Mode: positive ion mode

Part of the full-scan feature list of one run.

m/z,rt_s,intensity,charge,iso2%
645.621,983,1.9e1,-,-
384.342,983,1.1e1,-,-
146.983,983,4.2e1,-,-
570.565,983,2.4e1,-,-
498.495,983,2.2e1,-,-
660.638,984,3.2e1,-,-
537.514,984,2.8e1,-,-
659.597,984,2.3e1,-,-
573.516,984,1.6e1,-,-
493.441,984,7.1e0,-,-
526.529,984,3.3e1,-,-
336.324,984,1.8e1,-,-
366.313,984,9.7e0,-,-
630.586,985,3.8e1,-,-
143.959,985,2.7e1,-,-
603.553,985,2.6e1,-,-
602.552,985,3.6e1,-,-
633.598,985,2.9e1,-,-
600.537,985,2.9e1,-,-
507.462,985,1.5e1,-,-
113.018,985,1.3e1,-,-
709.505,985,1.1e1,-,-
707.739,985,8.8e0,-,-
554.558,986,4.9e1,-,-
607.580,986,3.2e1,-,-
470.463,986,1.2e1,-,-
495.469,986,1.1e1,-,-
550.532,986,4.8e1,-,-
217.104,986,2.7e1,-,-
112.516,986,1.1e1,-,-
105.962,986,1.0e1,-,-
610.617,987,5.2e1,-,-
616.576,987,3.6e1,-,-
662.643,987,3.5e1,-,-
658.619,987,3.5e1,-,-
672.637,987,2.9e1,-,-
565.532,987,2.8e1,-,-
563.510,987,2.6e1,-,-
623.510,987,1.5e1,-,-
679.454,987,1.3e1,-,-
619.440,987,2.2e1,-,-
665.659,987,2.0e1,-,-
513.510,987,1.4e1,-,-
590.558,988,5.0e1,-,-
313.238,988,3.2e1,-,-
112.087,988,2.9e1,-,-
217.099,988,2.3e1,-,-
586.520,988,2.1e1,-,-
445.319,988,3.3e1,-,-
660.624,988,3.3e1,-,-
664.671,988,3.3e1,-,-
560.510,988,2.5e1,-,-
571.477,988,1.5e1,-,-
142.994,988,1.1e1,-,-
655.537,988,1.1e1,-,-
636.637,989,4.1e1,-,-
357.259,989,3.8e1,-,-
401.284,989,3.6e1,-,-
103.956,989,3.1e1,-,-
642.597,989,2.8e1,-,-
587.520,989,2.4e1,-,-
145.964,989,2.0e1,-,-
680.685,989,1.9e1,-,-
170.099,989,1.5e1,-,-
624.629,989,4.3e1,-,-
536.516,989,4.2e1,-,-
646.627,989,3.7e1,-,-
706.719,989,1.6e1,-,-
484.467,989,1.5e1,-,-
648.637,990,4.3e1,-,-
593.570,990,3.0e1,-,-
647.619,990,2.3e1,-,-
102.088,990,1.1e1,-,-
928.248,990,1.0e1,-,-
618.585,990,5.2e1,-,-
622.611,990,5.0e1,-,-
579.557,990,3.6e1,-,-
143.963,990,2.9e1,-,-
341.269,990,2.2e1,-,-
407.321,990,1.6e1,-,-
640.658,990,1.5e1,-,-
385.295,991,3.2e1,-,-
664.654,991,3.1e1,-,-
744.583,991,2.1e1,-,-
692.701,991,1.9e1,-,-
795.512,991,1.8e1,-,-
751.504,991,1.7e1,-,-
667.697,991,1.7e1,-,-
611.613,991,1.6e1,-,-
715.189,991,1.5e1,-,-
182.962,991,1.5e1,-,-
421.345,991,9.8e0,-,-
632.606,991,5.2e1,1,-
608.614,991,4.9e1,-,-
694.719,991,1.5e1,-,-
550.532,992,3.8e1,-,-
548.510,992,3.5e1,-,-
617.568,992,2.7e1,-,-
102.125,992,2.1e1,-,-
284.291,992,9.1e0,-,-
550.521,992,3.6e1,-,-
562.521,992,3.5e1,-,-
668.611,992,3.0e1,-,-
413.266,992,3.0e1,-,-
644.599,992,3.0e1,-,-
553.546,992,2.9e1,-,-
609.599,992,2.7e1,-,-
688.671,992,2.6e1,-,-
489.328,992,2.0e1,-,-
625.622,992,1.8e1,-,-
140.997,992,1.7e1,-,-
522.495,993,3.5e1,-,-
674.652,993,2.7e1,-,-
617.557,993,2.4e1,-,-
535.493,993,2.4e1,-,-
327.258,993,1.2e1,-,-
618.592,993,4.4e1,-,-
508.475,993,3.2e1,-,-
313.234,993,3.1e1,-,-
625.517,993,1.4e1,-,-
576.544,994,4.9e1,-,-
651.649,994,2.8e1,-,-
217.107,994,2.0e1,-,-
339.351,994,1.5e1,-,-
170.101,994,1.3e1,-,-
567.564,994,3.1e1,-,-
589.535,994,2.5e1,-,-
243.885,994,1.1e1,-,-
569.577,995,2.4e1,-,-
519.461,995,1.8e1,-,-
171.152,995,1.1e1,-,-
623.610,995,3.2e1,-,-
744.595,995,1.5e1,-,-
492.438,995,1.2e1,-,-
646.615,996,4.2e1,-,-
136.023,996,1.4e1,-,-
526.518,996,4.0e1,-,-
562.534,996,3.9e1,-,-
660.627,996,3.7e1,-,-
662.650,996,3.7e1,-,-
563.525,996,3.3e1,-,-
574.518,996,2.8e1,-,-
489.347,996,2.5e1,-,-
639.652,996,2.0e1,-,-
479.329,996,1.2e1,-,-
708.729,996,1.1e1,-,-
618.456,996,1.1e1,-,-
554.558,997,4.4e1,-,-
443.324,997,3.3e1,-,-
658.614,997,3.3e1,-,-
702.687,997,2.1e1,-,-
692.510,997,1.0e1,-,-
550.529,998,5.2e1,-,-
576.532,998,3.7e1,-,-
678.663,998,3.4e1,-,-
638.658,998,3.3e1,-,-
102.129,998,3.1e1,-,-
649.634,998,2.4e1,-,-
642.606,998,2.3e1,-,-
603.554,998,2.2e1,-,-
496.467,998,2.2e1,-,-
523.494,999,2.5e1,-,-
358.260,999,1.2e1,-,-
500.516,999,1.1e1,-,-
605.565,999,3.4e1,-,-
663.631,999,3.3e1,-,-
429.314,999,3.0e1,-,-
560.504,999,2.9e1,-,-
558.485,999,2.5e1,-,-
689.648,999,1.7e1,-,-
653.665,999,1.5e1,-,-
624.634,1000,3.0e1,-,-
529.409,1000,2.9e1,-,-
593.584,1000,2.9e1,-,-
763.513,1000,2.0e1,1,-
509.474,1000,1.6e1,-,-
568.578,1000,4.5e1,-,-
577.535,1000,2.6e1,-,-
747.567,1000,1.9e1,-,-
684.649,1000,1.7e1,-,-
507.454,1000,1.5e1,-,-
582.579,1001,4.6e1,-,-
648.630,1001,4.1e1,-,-
524.513,1001,4.1e1,-,-
445.310,1001,3.0e1,-,-
487.361,1001,2.9e1,-,-
457.341,1001,1.6e1,-,-
171.149,1001,1.2e1,-,-
562.522,1001,3.6e1,-,-
441.350,1001,2.8e1,-,-
526.529,1001,2.7e1,-,-
631.598,1001,2.3e1,-,-
601.528,1001,1.9e1,-,-
611.636,1001,1.8e1,-,-
521.486,1001,1.4e1,-,-
538.520,1002,4.1e1,-,-
633.601,1002,3.0e1,-,-
616.567,1002,2.9e1,-,-
647.634,1002,2.5e1,-,-
652.655,1002,2.1e1,-,-
